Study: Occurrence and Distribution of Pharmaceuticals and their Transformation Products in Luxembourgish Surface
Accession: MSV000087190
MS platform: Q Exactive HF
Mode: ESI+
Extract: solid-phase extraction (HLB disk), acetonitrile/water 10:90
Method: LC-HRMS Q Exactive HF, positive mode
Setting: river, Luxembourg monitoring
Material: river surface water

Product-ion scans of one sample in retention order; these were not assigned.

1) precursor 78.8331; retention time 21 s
61.0108 (343),
62.0187 (85),
62.9901 (34),
63.9979 (999)

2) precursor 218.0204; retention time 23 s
61.0109 (40),
115.9700 (36),
129.9859 (69),
144.0015 (297),
156.0738 (79),
157.0181 (36),
158.0171 (999),
172.0325 (33),
175.9736 (25),
204.0048 (20),
218.0203 (120)

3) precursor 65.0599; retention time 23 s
57.5546 (999),
57.7798 (944),
58.6450 (944)

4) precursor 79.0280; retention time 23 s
61.0108 (334),
62.0187 (81),
62.9901 (34),
63.9979 (999)

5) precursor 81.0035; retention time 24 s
63.0066 (352),
64.0145 (82),
64.9859 (37),
65.9937 (999)

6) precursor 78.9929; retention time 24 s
61.0108 (337),
62.0187 (87),
62.9901 (35),
63.9979 (999)

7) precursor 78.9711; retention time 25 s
61.0108 (338),
62.0187 (85),
62.9901 (34),
63.9979 (999)

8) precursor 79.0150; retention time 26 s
61.0108 (346),
62.0187 (82),
62.9901 (36),
63.9979 (999)

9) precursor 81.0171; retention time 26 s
63.0066 (216),
64.0145 (52),
64.9859 (21),
65.9937 (609),
81.0171 (999)

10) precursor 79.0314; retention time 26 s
61.0108 (338),
62.0187 (82),
62.9901 (36),
63.9979 (999)

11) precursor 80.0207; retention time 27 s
62.0104 (85),
62.0142 (217),
62.9901 (13),
63.0181 (18),
63.0220 (51),
63.9979 (350),
64.9975 (240),
65.0011 (300),
80.0218 (382),
80.0245 (999)

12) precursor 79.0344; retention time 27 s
61.0108 (342),
62.0187 (82),
62.9901 (34),
63.9979 (999)

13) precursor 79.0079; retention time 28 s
61.0108 (344),
62.0187 (86),
62.9901 (35),
63.9979 (999)

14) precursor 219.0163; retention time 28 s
61.0109 (31),
116.9663 (29),
130.9820 (74),
144.9977 (292),
159.0133 (999),
173.0291 (34),
176.9697 (25),
205.0010 (24),
219.0168 (105)

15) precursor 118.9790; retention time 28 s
56.9425 (40),
72.9372 (49),
79.0544 (29),
90.9479 (71),
91.0544 (999),
102.9479 (21),
104.9635 (104),
117.0700 (33)

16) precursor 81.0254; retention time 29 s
63.0066 (367),
64.0144 (86),
64.9859 (39),
65.9937 (999)

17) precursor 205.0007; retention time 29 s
61.0109 (173),
116.9663 (76),
130.9820 (412),
144.9976 (618),
159.0134 (32),
160.9749 (20),
162.9539 (43),
176.9698 (145),
190.9854 (999),
205.0010 (173)

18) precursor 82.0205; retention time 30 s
62.0143 (9),
64.0100 (198),
64.9860 (9),
65.0178 (49),
65.9937 (310),
66.9971 (262),
80.0577 (8),
82.0205 (999)

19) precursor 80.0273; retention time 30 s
53.0388 (7),
62.0103 (87),
62.0141 (219),
62.9901 (12),
63.0181 (20),
63.0220 (50),
63.9979 (352),
64.9974 (234),
65.0011 (295),
80.0245 (999)

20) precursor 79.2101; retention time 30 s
61.0108 (337),
62.0186 (87),
62.9901 (37),
63.9979 (999)

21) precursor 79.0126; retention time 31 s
61.0108 (331),
62.0187 (82),
62.9901 (36),
63.9979 (999)

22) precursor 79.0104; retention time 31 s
61.0108 (338),
62.0187 (83),
62.9901 (33),
63.9979 (999)

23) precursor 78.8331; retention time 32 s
61.0109 (347),
62.0187 (82),
62.9901 (39),
63.9979 (999)

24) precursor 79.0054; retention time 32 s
61.0108 (340),
62.0187 (85),
62.9901 (37),
63.9979 (999)

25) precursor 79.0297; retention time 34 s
61.0108 (335),
62.0187 (84),
62.9901 (34),
63.9979 (999)

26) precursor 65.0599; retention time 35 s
52.5190 (999),
60.9867 (844)

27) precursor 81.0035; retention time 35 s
63.0066 (363),
64.0145 (86),
64.9859 (36),
65.9937 (999)

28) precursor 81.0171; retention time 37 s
63.0066 (223),
64.0145 (51),
64.9859 (22),
65.9937 (615),
81.0171 (999)

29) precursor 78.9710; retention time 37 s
61.0109 (340),
62.0187 (84),
62.9901 (36),
63.9979 (999)

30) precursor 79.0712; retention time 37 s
61.0109 (344),
62.0187 (87),
62.9901 (37),
63.9979 (999)

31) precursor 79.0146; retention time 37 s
61.0108 (334),
62.0187 (84),
62.9901 (36),
63.9979 (999)

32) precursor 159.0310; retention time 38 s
80.9452 (60),
98.9556 (26),
112.9713 (22),
116.9663 (356),
126.9869 (34),
130.9820 (758),
131.0857 (23),
131.9534 (35),
141.0024 (37),
142.9820 (33),
144.9977 (999),
154.9819 (57),
156.9977 (269)

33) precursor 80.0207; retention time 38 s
62.0103 (84),
62.0142 (222),
62.9901 (12),
63.0181 (21),
63.0220 (54),
63.9979 (364),
64.9974 (240),
65.0012 (301),
80.0215 (379),
80.0245 (999)

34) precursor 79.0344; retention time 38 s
61.0108 (340),
62.0187 (83),
62.9901 (37),
63.9979 (999)

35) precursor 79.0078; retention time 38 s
61.0108 (336),
62.0187 (82),
62.9901 (36),
63.9979 (999)

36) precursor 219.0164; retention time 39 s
61.0109 (31),
116.9663 (29),
130.9820 (75),
144.9977 (284),
159.0134 (999),
173.0291 (38),
176.9697 (26),
205.0010 (26),
219.0168 (110)

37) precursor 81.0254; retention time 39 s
63.0066 (366),
64.0145 (86),
64.9859 (34),
65.9937 (999)

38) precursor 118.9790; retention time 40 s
56.9425 (30),
72.9372 (51),
79.0542 (35),
90.9479 (80),
91.0544 (999),
102.9478 (21),
104.9635 (113),
117.0701 (29)

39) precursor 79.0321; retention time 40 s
61.0109 (344),
62.0187 (85),
62.9901 (36),
63.9979 (999)

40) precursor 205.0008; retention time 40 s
61.0109 (185),
116.9663 (67),
130.9820 (432),
144.9977 (639),
159.0133 (34),
162.9541 (49),
176.9698 (135),
190.9855 (999),
205.0012 (192)
